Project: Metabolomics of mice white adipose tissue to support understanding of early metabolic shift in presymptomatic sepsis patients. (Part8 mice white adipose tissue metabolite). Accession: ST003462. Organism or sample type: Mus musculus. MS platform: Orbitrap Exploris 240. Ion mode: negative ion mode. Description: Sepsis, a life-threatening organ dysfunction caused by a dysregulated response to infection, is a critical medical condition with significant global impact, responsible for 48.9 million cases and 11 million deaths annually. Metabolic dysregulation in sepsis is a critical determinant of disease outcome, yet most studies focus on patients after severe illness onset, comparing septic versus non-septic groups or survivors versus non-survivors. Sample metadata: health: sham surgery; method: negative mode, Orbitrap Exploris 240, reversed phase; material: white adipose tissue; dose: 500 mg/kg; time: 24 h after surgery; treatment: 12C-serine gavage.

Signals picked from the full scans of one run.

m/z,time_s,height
602.765,627,3.0e4
157.863,627,2.9e4
227.887,627,2.7e4
641.777,627,2.6e4
496.790,627,5.3e4
530.792,627,5.2e4
175.961,627,4.9e4
526.773,627,3.0e4
455.786,627,3.0e4
535.807,627,2.9e4
325.907,628,4.2e4
141.868,628,3.4e4
330.827,628,3.2e4
184.890,629,3.6e4
182.902,629,3.6e4
285.853,629,3.2e4
220.945,629,3.0e4
203.074,629,2.9e4
342.824,629,2.8e4
515.823,629,5.2e4
233.890,629,5.0e4
305.860,629,4.6e4
251.938,629,4.5e4
104.929,629,3.8e4
132.923,629,3.4e4
488.808,629,2.8e4
750.725,629,2.8e4
227.901,630,4.6e4
324.847,630,4.3e4
466.796,630,3.1e4
136.906,630,2.7e4
498.785,631,4.9e4
678.797,631,4.2e4
228.897,631,3.7e4
117.000,631,2.9e4
171.947,631,2.6e4
123.911,631,3.6e4
348.839,631,3.4e4
452.923,631,3.3e4
722.794,631,3.1e4
530.792,632,3.9e4
166.994,632,3.4e4
690.749,632,3.4e4
318.872,632,3.2e4
522.776,632,3.2e4
347.841,632,3.1e4
174.952,632,3.1e4
223.901,633,1.1e5
102.934,633,8.3e4
187.873,633,4.0e4
394.818,633,3.3e4
402.851,633,3.1e4
477.778,633,2.8e4
189.889,633,2.7e4
426.829,633,3.7e4
550.800,633,3.5e4
404.954,633,3.3e4
173.876,633,3.2e4
539.825,634,3.6e4
141.936,634,3.2e4
330.899,634,3.0e4
591.762,634,2.6e4
462.878,634,6.9e4
616.768,634,4.5e4
204.974,634,4.0e4
262.858,634,3.0e4
178.961,635,3.3e4
244.884,635,3.2e4
617.768,636,3.6e4
191.946,636,3.1e4
119.033,636,2.9e4
146.942,636,2.8e4
290.890,636,2.8e4
130.984,636,4.1e4
744.784,636,3.5e4
256.867,636,3.5e4
162.933,636,3.3e4
192.890,636,3.3e4
293.179,636,3.3e4
483.792,636,2.8e4
207.931,637,5.4e4
188.888,637,4.9e4
306.908,637,3.3e4
606.787,637,3.3e4
147.935,637,3.2e4
134.988,637,2.9e4
100.905,637,2.6e4
100.953,637,2.6e4
238.858,638,4.8e4
256.921,638,3.5e4
208.977,638,3.2e4
472.812,638,2.8e4
235.827,638,2.7e4
669.749,638,4.3e4
346.863,638,4.1e4
327.906,638,3.9e4
384.874,638,3.9e4
314.848,638,3.4e4
276.896,638,2.9e4
426.104,639,7.1e4
428.100,639,4.8e4
673.742,639,4.2e4
218.952,639,3.4e4
319.889,639,3.3e4
171.947,639,2.8e4
778.712,639,2.7e4
641.777,639,2.6e4
679.705,640,2.9e4
227.887,640,2.6e4
541.824,640,4.9e4
535.807,640,3.3e4
175.962,641,6.3e4
147.947,641,5.2e4
223.951,641,4.2e4
365.884,641,4.1e4
83.931,641,3.8e4
142.929,641,3.1e4
657.717,641,3.1e4
128.871,641,2.9e4
187.098,641,2.9e4
285.853,641,2.8e4
557.813,641,2.6e4
289.895,642,4.9e4
766.695,642,3.5e4
158.893,642,3.4e4
214.926,642,2.9e4
102.934,642,6.8e4
557.870,642,3.6e4
321.889,642,3.0e4
302.874,643,3.8e4
165.894,643,3.4e4
146.884,643,3.3e4
518.831,643,3.0e4
292.883,643,2.7e4
513.311,644,1.2e5
407.879,644,4.0e4
594.838,644,3.7e4
398.887,644,3.3e4
538.826,644,3.3e4
591.762,644,3.2e4
556.720,644,3.0e4
516.823,644,3.0e4
483.791,644,3.0e4
347.841,644,4.6e4
127.942,644,3.5e4
216.870,644,3.3e4
320.833,644,3.3e4
592.764,644,3.0e4
275.879,644,3.0e4
174.961,644,2.7e4
667.704,644,2.7e4
147.939,646,3.9e4
414.851,646,2.8e4
477.778,646,3.8e4
89.941,646,3.5e4
403.849,646,3.2e4
102.934,647,8.3e4
119.033,647,3.7e4
451.808,647,3.0e4
223.901,648,1.2e5
756.741,648,4.2e4
162.934,648,3.3e4
186.888,648,2.9e4
154.974,648,2.8e4
138.899,648,2.6e4
481.793,648,2.6e4
104.929,648,5.0e4
117.000,648,3.7e4
123.911,648,3.1e4
236.920,648,2.8e4
189.940,648,2.7e4
321.211,649,8.9e4
602.765,649,2.8e4
224.909,650,5.4e4
342.854,650,4.4e4
264.889,650,3.6e4
557.337,650,7.7e4
214.880,650,4.2e4
522.776,650,3.7e4
146.884,650,2.7e4
241.914,651,5.8e4
257.920,651,4.6e4
124.891,651,3.3e4
260.902,651,3.3e4
131.944,651,3.2e4
328.891,651,3.0e4
678.797,651,2.6e4
155.897,652,5.9e4
204.974,652,4.6e4
101.981,652,4.6e4
256.868,652,4.0e4
365.884,652,3.4e4
290.890,652,3.3e4
170.833,652,3.0e4
621.766,652,3.0e4
299.825,652,2.6e4
333.864,652,3.3e4
293.179,652,2.9e4
209.928,652,2.7e4
390.873,653,4.8e4
228.897,653,3.7e4
790.696,653,3.6e4
102.957,653,3.5e4
744.783,653,3.4e4
538.827,653,3.3e4
538.801,654,4.3e4
608.736,654,3.3e4
330.899,654,3.2e4
330.827,654,2.7e4
171.886,654,4.4e4
439.837,654,3.6e4
617.768,654,3.6e4
594.838,654,3.3e4
606.788,654,2.8e4
480.774,654,2.6e4
556.720,655,3.5e4
141.868,655,3.3e4
535.807,655,3.3e4
294.954,656,4.9e4
147.942,656,3.5e4
372.900,656,3.5e4
451.808,656,3.4e4
576.863,656,4.3e4
209.919,656,4.2e4
407.879,656,4.1e4
83.931,656,3.4e4
403.849,656,3.4e4
778.711,656,3.2e4
452.923,656,2.9e4
219.951,657,9.8e4
102.934,657,7.3e4
601.363,657,5.0e4
159.008,657,3.2e4
182.902,657,3.1e4
117.000,657,3.0e4
344.864,657,3.0e4
408.843,657,2.9e4
557.870,657,2.7e4
488.808,657,2.7e4
131.944,657,2.7e4
250.884,657,4.9e4
173.876,657,4.1e4
550.799,657,3.6e4
203.074,657,3.5e4
557.812,657,3.3e4
455.787,657,3.1e4
526.774,657,3.1e4
132.923,657,3.0e4
189.940,657,2.7e4
266.896,658,4.7e4
324.908,658,3.9e4
517.779,658,3.8e4
147.947,658,3.4e4
189.889,658,2.9e4
262.858,658,2.9e4
223.901,659,1.1e5
187.889,659,5.1e4
357.922,659,4.5e4
214.926,659,3.8e4
507.876,659,3.3e4
124.891,659,3.1e4
157.863,659,3.0e4
493.820,659,2.6e4
141.936,659,3.8e4
402.851,659,3.0e4
464.164,659,3.0e4
154.974,659,2.8e4
280.869,660,2.6e4
174.926,661,6.4e4
127.942,661,4.6e4
130.984,661,4.2e4
176.949,661,4.0e4
305.870,661,3.5e4
174.952,661,3.3e4
142.929,661,2.9e4
384.874,661,3.3e4
220.945,661,2.8e4
544.819,662,4.7e4
645.389,662,3.5e4
318.891,662,3.1e4
608.736,662,2.9e4
314.848,662,2.9e4
257.905,662,2.8e4
186.114,662,2.6e4
248.922,663,3.7e4
219.951,663,1.0e5
591.762,663,3.2e4
126.905,663,2.9e4
372.901,664,3.8e4
271.228,664,3.4e4
142.944,664,2.7e4
302.874,665,3.5e4
306.908,665,3.4e4
159.009,665,2.8e4
337.875,665,2.6e4
654.805,665,5.1e4
288.937,665,4.1e4
522.776,665,3.6e4
535.807,665,3.3e4
679.705,665,2.9e4
105.017,665,2.6e4
260.902,666,3.3e4
251.915,666,3.1e4
341.804,666,2.7e4
219.950,667,8.5e4
251.938,667,3.9e4
147.947,667,3.8e4
136.906,667,3.3e4
290.890,667,2.9e4
208.977,667,2.7e4
227.887,667,2.7e4
207.931,667,5.4e4
159.887,667,3.7e4
538.826,667,3.3e4
451.808,667,3.1e4
624.708,668,3.9e4
100.953,668,3.5e4
518.831,669,4.1e4
321.872,669,3.5e4
477.779,669,3.3e4
526.774,669,3.2e4
481.793,669,2.9e4
462.878,669,8.1e4
102.934,669,7.5e4
218.952,669,3.8e4
124.891,669,3.6e4
344.864,669,3.5e4
690.750,669,3.4e4
131.944,669,3.3e4
525.772,669,3.2e4
347.841,669,2.9e4
114.949,669,2.8e4
219.951,670,1.0e5
557.871,670,3.6e4
539.826,670,3.4e4
260.981,670,3.2e4
483.792,670,3.1e4
393.894,671,5.3e4
132.923,671,5.2e4
83.931,671,5.1e4
384.874,671,4.9e4
426.829,671,3.8e4
284.878,671,3.7e4
171.947,671,3.6e4
89.941,671,3.2e4
130.940,671,3.1e4
157.863,671,3.2e4
654.806,672,4.7e4
176.949,672,3.0e4
146.884,672,3.0e4
174.951,672,2.7e4
102.934,673,8.6e4
257.920,673,5.0e4
285.853,673,3.5e4
557.813,673,3.0e4
541.823,673,3.0e4
274.960,673,4.0e4
204.897,673,3.6e4
591.762,673,3.3e4
418.846,673,3.3e4
463.890,674,4.3e4
669.749,674,3.8e4
437.814,674,3.0e4
488.808,674,2.8e4
175.961,675,4.1e4
860.678,675,2.8e4
189.940,675,4.1e4
256.921,675,3.8e4
354.852,675,3.1e4
262.858,676,4.0e4
159.008,676,3.7e4
290.890,676,3.4e4
167.924,676,2.9e4
602.765,676,2.6e4
333.864,677,3.3e4
173.876,677,3.3e4
343.893,677,3.3e4
223.951,677,3.2e4
417.849,677,3.1e4
179.903,677,2.9e4
236.920,677,2.8e4
538.801,677,3.7e4
451.808,677,3.2e4
464.164,677,3.2e4
320.834,677,3.1e4
744.784,677,3.0e4
488.779,678,4.0e4
403.849,678,3.2e4
198.932,679,5.7e4
182.902,679,3.7e4
193.997,679,2.9e4
146.942,679,2.7e4
214.880,679,4.0e4
553.876,679,3.1e4
594.838,679,2.8e4
525.772,680,3.1e4
321.889,680,3.0e4
215.862,680,2.7e4
355.849,680,3.3e4
372.900,680,3.1e4
